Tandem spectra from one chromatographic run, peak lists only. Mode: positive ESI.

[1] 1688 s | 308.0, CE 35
peaks = {102.9: 1, 218.8: 5, 242.7: 1, 252.1: 1, 254.3: 5, 279.3: 2, 279.9: 1, 290.8: 23, 307.6: 9999}

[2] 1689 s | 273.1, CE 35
peaks = {272.7: 9999}

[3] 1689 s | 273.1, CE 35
peaks = {180.9: 2291, 255.9: 3791, 256.8: 9999}

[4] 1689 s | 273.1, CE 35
peaks = {134.6: 3127, 182.8: 1839, 199.0: 1622, 217.1: 2165, 229.8: 2719, 265.2: 9999}

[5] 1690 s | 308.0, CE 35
peaks = {265.7: 69, 307.7: 9999}

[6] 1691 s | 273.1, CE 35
peaks = {272.8: 9999}

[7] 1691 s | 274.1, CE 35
peaks = {273.8: 9999}

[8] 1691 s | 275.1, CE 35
peaks = {274.8: 9999}

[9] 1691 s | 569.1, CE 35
peaks = {568.9: 9999}

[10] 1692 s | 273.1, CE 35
peaks = {272.8: 9999}

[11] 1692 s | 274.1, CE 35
peaks = {273.8: 9999}

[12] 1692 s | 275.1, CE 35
peaks = {274.8: 9999}

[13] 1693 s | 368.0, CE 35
peaks = {367.7: 9999}

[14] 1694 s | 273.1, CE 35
peaks = {272.8: 9999}

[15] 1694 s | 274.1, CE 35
peaks = {273.8: 9999}

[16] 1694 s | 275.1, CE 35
peaks = {274.7: 9999}

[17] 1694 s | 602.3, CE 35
peaks = {277.0: 572, 370.0: 467, 472.9: 9999, 474.0: 525, 601.9: 2496}

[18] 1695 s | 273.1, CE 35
peaks = {272.7: 9999}

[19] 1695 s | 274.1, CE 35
peaks = {273.7: 9999}

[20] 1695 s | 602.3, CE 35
peaks = {276.9: 547, 472.9: 9999, 473.9: 482, 601.9: 2607}

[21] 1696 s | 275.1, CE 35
peaks = {274.8: 9999}

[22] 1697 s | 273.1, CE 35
peaks = {272.7: 9999}

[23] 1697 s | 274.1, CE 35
peaks = {273.7: 9999}

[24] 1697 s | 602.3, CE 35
peaks = {276.9: 565, 369.9: 417, 472.9: 9999, 474.0: 499}

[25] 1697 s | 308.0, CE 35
peaks = {137.0: 2, 140.9: 2, 170.9: 3, 220.9: 2, 234.9: 2, 244.8: 2, 247.9: 4, 250.1: 2, 262.9: 11, 279.8: 7, 281.8: 2, 288.0: 3, 289.8: 34, 290.9: 23, 307.6: 9999}

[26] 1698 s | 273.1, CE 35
peaks = {272.8: 9999}

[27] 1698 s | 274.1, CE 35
peaks = {273.8: 9999}

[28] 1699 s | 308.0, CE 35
peaks = {218.9: 3, 230.8: 3, 248.8: 8, 265.7: 65, 266.9: 4, 272.8: 9, 279.8: 4, 290.0: 27, 290.7: 33, 307.6: 9999}

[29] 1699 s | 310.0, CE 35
peaks = {113.8: 2, 155.0: 3, 246.8: 4, 251.0: 2, 251.9: 12, 263.7: 5, 265.3: 5, 265.9: 2, 276.3: 2, 281.8: 8, 291.7: 41, 293.0: 11, 309.6: 9999}

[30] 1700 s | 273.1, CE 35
peaks = {272.8: 9999}

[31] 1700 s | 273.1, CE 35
peaks = {114.7: 2073, 136.9: 609, 189.6: 451, 196.7: 884, 213.8: 1226, 225.8: 2261, 232.7: 823, 237.6: 1032, 239.1: 942, 245.4: 539, 253.4: 1049, 255.0: 2001, 255.8: 9999, 256.7: 7753}

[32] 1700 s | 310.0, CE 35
peaks = {249.9: 6, 265.0: 6, 267.7: 66, 268.9: 4, 273.9: 3, 291.1: 4, 291.8: 20, 292.8: 8, 309.6: 9999}

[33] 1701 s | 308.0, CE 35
peaks = {265.7: 66, 307.7: 9999}

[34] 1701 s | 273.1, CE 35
peaks = {272.8: 9999}

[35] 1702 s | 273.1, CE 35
peaks = {95.8: 435, 139.0: 585, 157.9: 585, 185.0: 810, 196.9: 424, 204.9: 529, 227.9: 526, 232.6: 1290, 238.7: 919, 255.8: 6625, 256.8: 9999}

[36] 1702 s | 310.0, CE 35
peaks = {251.9: 3, 263.7: 7, 264.8: 5, 268.8: 14, 281.9: 13, 288.0: 3, 290.9: 11, 291.8: 66, 292.7: 16, 309.6: 9999}

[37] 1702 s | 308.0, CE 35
peaks = {307.7: 9999}

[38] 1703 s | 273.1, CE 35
peaks = {272.8: 9999}

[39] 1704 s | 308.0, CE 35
peaks = {250.0: 3, 254.8: 7, 262.8: 3, 265.7: 61, 266.7: 14, 272.9: 7, 279.8: 13, 289.7: 48, 298.7: 8, 307.7: 9999}

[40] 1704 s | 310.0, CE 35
peaks = {150.9: 3, 167.0: 3, 248.9: 4, 251.0: 6, 253.8: 3, 262.9: 7, 291.8: 69, 292.8: 14, 309.6: 9999}

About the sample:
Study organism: Solanum lycopersicum
Mass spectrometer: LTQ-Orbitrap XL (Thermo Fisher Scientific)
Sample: tissue: fruit; dev stage: stage 1 fruit; organism: Solanum lycopersicum; cultivar: Micro-Tom; ecotype: Micro-Tom
Data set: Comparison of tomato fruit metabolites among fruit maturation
